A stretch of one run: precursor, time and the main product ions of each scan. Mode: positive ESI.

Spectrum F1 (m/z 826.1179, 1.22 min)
**TOP** 622.0275
**HIGH** 188.0707
**MID** 138.0540 146.0598 189.0741 205.0962 623.0333
**LOW** 91.0334 111.0646 115.9718 131.8896 136.0405 137.0528 144.0799 145.0482 145.9249 171.0786 186.0699 198.0380 204.0378 234.0832 274.0871 290.9229 316.1033 366.1400 399.1400 464.0795 477.9522 477.9900 518.2408 537.2086 540.0098 558.0137 609.0087 624.0278 628.9894

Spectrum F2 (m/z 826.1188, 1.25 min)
**TOP** 622.0275
**HIGH** 188.0696
**MID** 146.0590 189.0729 205.0960 623.0324
**LOW** 107.0490 138.0538 144.0641 159.0924 168.0636 179.1257 186.0811 188.0348 203.1031 204.0857 207.1014 221.0826 271.9666 274.0938 275.1086 340.3297 361.1412 364.1256 366.1295 409.0387 438.0050 540.0013 558.0157 569.4684 622.1156 622.9045 624.0000 624.0336 635.2979 660.4526

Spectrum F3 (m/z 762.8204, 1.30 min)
**TOP** 274.0919
**HIGH** 138.0517 167.0335 197.0446 204.0849 577.3151
**MID** 121.0279 126.0538 150.0584 152.0689 166.0450 172.0622 173.0942 180.0678 186.0764 189.0762 196.0602 229.1585 256.0821 272.1112 275.0972 290.1586 292.1059 316.1014 366.1363 367.1418 371.1905 432.2390 460.2393 461.2396 463.5221 469.6750 476.1343 528.2228 578.3089 688.6750

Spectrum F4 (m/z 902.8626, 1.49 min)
**TOP** 204.0861
**HIGH** 145.0475 163.0615 168.0649 203.1041 588.2952 791.3792
**MID** 85.0321 126.0530 138.0552 185.0343 186.0741 205.0920 255.1046 255.1124 273.1149 274.0895 316.1904 324.1336 366.1402 368.1951 386.2000 417.2404 477.2207 494.2381 498.2222 528.1994 571.2659 572.2866 578.7477 589.2797 590.2818 591.2627 791.2753 792.3793 793.3682

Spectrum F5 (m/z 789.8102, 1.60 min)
**TOP** 274.0916
**HIGH** 167.0339 344.1812 631.2928
**MID** 121.0275 126.0526 138.0549 150.0571 168.0645 172.0621 179.0357 185.0918 186.0785 197.0454 204.0878 214.0708 215.0539 227.1009 228.1043 229.1164 232.0790 256.0797 275.0949 292.1020 293.1046 316.0995 326.1714 345.1858 366.1381 431.2113 432.2106 495.1772 514.2116 632.2980
**LOW** 270.1064 613.2825

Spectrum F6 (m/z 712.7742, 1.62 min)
**TOP** 179.0340 204.0858 274.0911 316.1003
**HIGH** 126.0535 167.0344 197.0450 201.1219 219.1334 292.1016 334.1136 435.2079
**MID** 121.0285 138.0524 144.0657 151.0389 166.0492 168.0650 182.0436 186.0761 189.0849 196.0587 199.0720 205.0888 214.0700 215.0535 217.0813 238.0662 256.0823 257.0691 275.0947 298.0906 300.1184 310.1782 317.1076 399.1838

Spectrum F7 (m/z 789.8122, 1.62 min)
**TOP** 274.0917
**HIGH** 186.0753 197.0433 204.0857 292.0983 344.1816
**MID** 116.0704 121.0290 122.0321 144.0976 151.0396 154.0529 162.0525 167.0332 168.0640 178.0500 179.0325 196.0594 214.0709 215.0503 227.1013 232.0756 238.0708 256.0813 275.0937 288.1172 307.1125 316.0981 345.1778 346.1736 366.1343 431.2077 432.2140 613.2791 631.2911 632.2960

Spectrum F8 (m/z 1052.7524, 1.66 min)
**TOP** 274.0912
**HIGH** 204.0876 292.1016
**MID** 121.0287 126.0535 138.0547 167.0334 168.0675 179.0337 184.0602 186.0765 187.0813 197.0452 205.0897 214.0692 215.0535 256.0810 275.0921 293.1080 366.1393 495.1821 731.3184
**LOW** 136.0400 144.0652 151.0380 166.0472 172.0600 196.0600 208.0600 232.0816 257.0825 324.1361 367.1411 530.2798 631.3323 657.2345

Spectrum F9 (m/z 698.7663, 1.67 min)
**TOP** 274.0912
**HIGH** 167.0339 197.0446 292.1013
**MID** 104.0528 121.0285 126.0539 138.0560 144.0646 150.0553 151.0388 168.0669 178.0510 179.0344 184.0605 185.0912 186.0760 196.0604 203.1025 204.0862 214.0723 215.0538 228.1354 232.0808 247.1113 256.0813 275.0943 316.1320 334.1410 366.1376 428.2495 446.2590 449.2047 495.1784
**LOW** 182.0441 238.0702

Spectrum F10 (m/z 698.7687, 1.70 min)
**TOP** 274.0912
**HIGH** 167.0336 179.0340 186.0750 197.0442 204.0869 292.1016
**MID** 104.0533 116.0713 121.0277 126.0542 138.0569 144.0654 151.0405 168.0645 172.0606 184.0588 185.0915 196.0595 203.1023 214.0721 215.0568 219.1309 228.1362 232.0842 247.1109 256.0799 275.0954 316.1333 334.1432 335.1425 366.1406 428.2499 446.2626 449.2023 495.1803

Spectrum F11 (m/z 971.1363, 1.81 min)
**TOP** 622.0284
**HIGH** 350.1161
**MID** 106.0652 160.0427 174.0545 192.0474 623.0319
**LOW** 107.0671 164.0527 175.0581 191.0811 193.0516 204.0873 211.0702 218.0256 305.0963 333.0889 351.1189 352.1138 624.0314

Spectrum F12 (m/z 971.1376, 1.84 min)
**TOP** 622.0284
**HIGH** 106.0649 350.1159
**MID** 160.0430 174.0546 192.0475 211.0704 274.0908 333.0887 351.1197 623.0305
**LOW** 107.0680 114.0012 126.0559 138.0551 161.0393 164.0522 175.0590 184.0584 186.0743 191.0835 193.0504 204.0867 215.1371 218.0262 259.0827 289.1029 292.1025 305.0912 314.0860 352.1131 366.1422 377.1455 471.1333 624.0295 965.5648

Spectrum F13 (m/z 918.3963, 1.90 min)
**TOP** 274.0913
**HIGH** 138.0564 197.0463 204.0871 292.1021 545.2917
**MID** 121.0252 126.0557 144.0678 167.0338 168.0643 184.0617 185.0408 186.0759 214.0697 215.0505 215.1419 228.1329 231.0958 238.0738 256.0796 274.0518 275.0925 294.1810 312.1898 316.1727 344.1862 366.1384 426.2306 427.2321 493.2785 524.2616 542.2857 658.3879 888.4650 889.4669

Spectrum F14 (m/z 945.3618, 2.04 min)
**TOP** 160.0431
**HIGH** 350.1156
**MID** 161.0455 191.0817 351.1191 462.2661 463.2701 480.2753 498.2868
**LOW** 114.0373 162.0383 192.0849 319.2429 337.2534 352.1169 464.2669 478.2613 481.2802 499.2906 516.2977 865.4034

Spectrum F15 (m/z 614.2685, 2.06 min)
**TOP** 462.2667
**HIGH** 337.2517 463.2696
**MID** 126.0217 208.0629 227.1433 319.2413 338.2548 464.2677 480.2768 481.2784
**LOW** 133.1030 159.1172 161.1312 185.1310 199.1475 209.1318 213.1629 214.1666 222.0793 225.1619 227.1804 229.1599 241.1947 293.2249 295.2041 295.2387 309.2581 320.2445 352.1552 354.1718 368.1861 482.2784 498.2858 499.2850 536.2338

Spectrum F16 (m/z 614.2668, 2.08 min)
**TOP** 462.2656
**HIGH** 337.2518 463.2685
**MID** 126.0215 208.0636 227.1434 319.2409 338.2547 464.2683 480.2755 498.2853
**LOW** 131.0864 147.1157 159.1157 171.1166 199.1475 209.1325 211.1479 213.1634 225.1646 227.1772 228.1471 241.1918 255.1736 295.2409 320.2433 339.2612 352.1543 354.1720 355.2601 420.2189 481.2808 499.2888 502.2584 520.2618 536.2343

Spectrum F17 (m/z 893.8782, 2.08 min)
**TOP** 462.2664
**HIGH** 463.2682 480.2757
**MID** 227.1405 273.0760 337.2523 338.2544 464.2674 481.2786 482.2793 498.2863 499.2912 516.2958
**LOW** 126.0216 159.1158 160.0416 180.0355 199.1470 208.0619 209.0597 213.1632 234.1475 241.1660 241.1997 255.1809 274.0753 281.2320 301.1150 319.2410 320.2422 352.1561 354.1729 420.2162 465.2701 483.2827 500.2906

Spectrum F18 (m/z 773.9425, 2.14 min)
**TOP** 480.2762
**HIGH** 126.0216 337.2507 462.2654 481.2797
**MID** 159.1158 161.1299 208.0618 319.2398 338.2556 355.2649 373.2733 463.2674 464.2614 482.2820 498.2857
**LOW** 108.0120 128.0172 147.1176 160.1216 164.0372 173.1343 177.1257 201.1698 229.1566 245.0894 288.1263 295.2448 302.1352 303.1884 319.1692 320.2391 374.2807 450.2680 476.2440 646.2869

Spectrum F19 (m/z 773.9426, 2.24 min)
**TOP** 462.2657
**HIGH** 337.2517 463.2690
**MID** 227.1423 319.2414 338.2546 464.2673 480.2771 481.2790 498.2858
**LOW** 126.0211 133.1015 159.1174 161.1353 199.1496 208.0636 209.1327 211.1467 213.1616 227.1778 241.1592 241.1963 248.0932 260.0947 295.2426 320.2451 339.2563 340.1590 352.1550 354.1687 465.2663 482.2777 499.2881 500.2899 516.2963 517.2989

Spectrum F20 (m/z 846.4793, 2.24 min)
**TOP** 462.2660
**HIGH** 337.2512 463.2692 480.2759
**MID** 267.1715 319.2394 331.1890 338.2563 464.2674 481.2751 498.2820
**LOW** 126.0227 146.1634 189.1654 199.1493 208.0629 213.1637 215.1783 221.1506 222.0637 227.1431 227.1795 268.1780 285.1868 293.2038 295.2367 313.1768 320.2447 342.1678 351.1561 461.2683 465.2723 482.2693 499.2878 516.2950 517.2887

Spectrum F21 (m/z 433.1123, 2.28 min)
**TOP** 257.0802
**HIGH** 153.0176
**MID** 131.0491 171.0274 258.0846
**LOW** 81.0676 93.0683 107.0847 117.0680 119.0870 121.1002 132.0516 133.1023 135.0736 147.1141 149.1310 151.0362 151.1157 154.0216 159.1168 163.1483 170.0998 173.1347 185.1345 187.1509 201.1642 215.0711 239.1822 240.1021 241.1939 253.1890 257.0183 259.0874 273.2201 293.2113 413.3020

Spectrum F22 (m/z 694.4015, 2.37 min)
**TOP** 215.1395
**MID** 110.0647 111.1149 120.0809 151.0399 157.0975 161.0895 169.0965 185.0925 201.1600 216.1417 226.1158 229.1192 231.1146 233.1610 248.1406 251.1244 261.1559 274.1450 297.1234 300.1712 302.1696 315.2022 316.1596 372.1883 389.2208 399.3140 400.3276 413.3022 464.2814 485.2843 486.2749 494.2825 501.2420 541.3140 582.1695

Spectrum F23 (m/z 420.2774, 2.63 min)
**TOP** 197.0800
**MID** 95.0850 151.0765 154.0619 165.0909 169.0845 182.0578 183.0615 198.0841
**LOW** 97.0997 107.0834 109.0621 109.1009 111.0755 123.0826 123.1178 132.0097 133.1018 137.0582 147.1195 151.1084 165.1305 168.0448 168.0789 175.1481 179.0732 181.0483 189.1655 211.0984 213.0697 217.1549 235.1143 245.2221 257.1511 356.2579 402.2599

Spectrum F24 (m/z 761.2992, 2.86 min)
**TOP** 184.0732
**MID** 185.0746 299.1381 300.1409 475.1707
**LOW** 60.0687 86.0996 96.0931 97.0324 98.9841 103.0408 104.1083 105.1129 122.0366 125.9860 131.0357 141.0193 184.0120 186.0761 189.1666 204.1773 231.1324 241.1287 257.0859 287.1288 299.0610 341.1789 369.3548 392.1215 457.1600 458.1768 459.1705 476.1735 477.1765 577.5280 634.4000

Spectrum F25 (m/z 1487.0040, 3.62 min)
**TOP** 496.3396
**HIGH** 497.3419 991.6712
**MID** 104.1068 184.0736 992.6738 993.6753
**LOW** 185.0793 258.1047 478.3281 479.3335 498.3462 510.3576 599.4330 1487.0060

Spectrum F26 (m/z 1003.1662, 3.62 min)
**TOP** 496.3391 518.3210
**HIGH** 104.1071 184.0733 459.2477 497.3411
**MID** 460.2505 478.3304 519.3239 991.6712 992.6732
**LOW** 86.0981 105.1091 146.9804 185.0791 258.1068 313.2691 461.2524 478.2832 479.3316 497.2317 498.3455 505.3728 508.3422 510.3475 511.3080 511.3714 518.2169 519.1798 520.3289 599.4467 600.4292 992.4862 993.6743 994.6901 1003.1528

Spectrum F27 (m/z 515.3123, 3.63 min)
**TOP** 459.2480
**HIGH** 104.1070 146.9821 313.2734
**MID** 460.2509 478.3299
**LOW** 86.0954 95.0852 105.1106 123.1158 162.9498 163.0170 164.9930 176.9902 184.0730 198.9665 216.9775 240.1003 296.9480 314.2770 334.9620 359.1856 415.2195 419.2502 449.1972 459.0954 478.2643 479.3314 485.7633 486.2748 515.3060

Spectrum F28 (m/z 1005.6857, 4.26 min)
**TOP** 524.3696
**HIGH** 184.0729 525.3729
**MID** 104.1066 185.0762
**LOW** 87.0909 105.1107 258.1091 282.2762 341.3017 447.2965 482.3231 487.2695 504.3018 506.2708 506.3586 522.3653 523.8961 525.2358 526.2927 526.3751 527.2955 527.3835 547.3608 548.3575

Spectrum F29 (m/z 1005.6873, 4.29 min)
**TOP** 524.3698
**HIGH** 184.0737 525.3744
**MID** 104.1060 506.3614 526.3744 546.3491
**LOW** 103.9400 104.0682 105.1110 133.1000 185.0744 238.9590 253.1991 258.1153 341.3037 447.2853 487.2744 488.2848 507.3018 507.3657 508.3675 519.8700 524.0829 525.2252 525.2913 527.3801 527.4802 528.4914 547.2979 547.3633 548.3577 668.4197

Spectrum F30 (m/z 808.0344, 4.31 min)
**TOP** 487.2789 546.3514
**HIGH** 104.1068 184.0729 488.2796 547.3560
**MID** 86.0975 146.9818 164.9937 341.3022 489.2857 524.3559 543.2908 544.3581 548.3559 623.5032 624.5093 626.5016 748.5045 805.5150
**LOW** 105.1090 148.9843 150.1358 185.0760 326.3080 341.2710 342.3221 487.1678 506.3637 513.8170 524.3127 538.3889 539.3134 543.8492 747.4862 753.5370

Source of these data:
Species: Mus musculus
Instrument: impact
Material: feces
Genotype: ApoE knockout
Title: ApoE-Knockout Mice Hypoxia Antibiotics
Keywords: Fecal, Mouse, Hypoxia
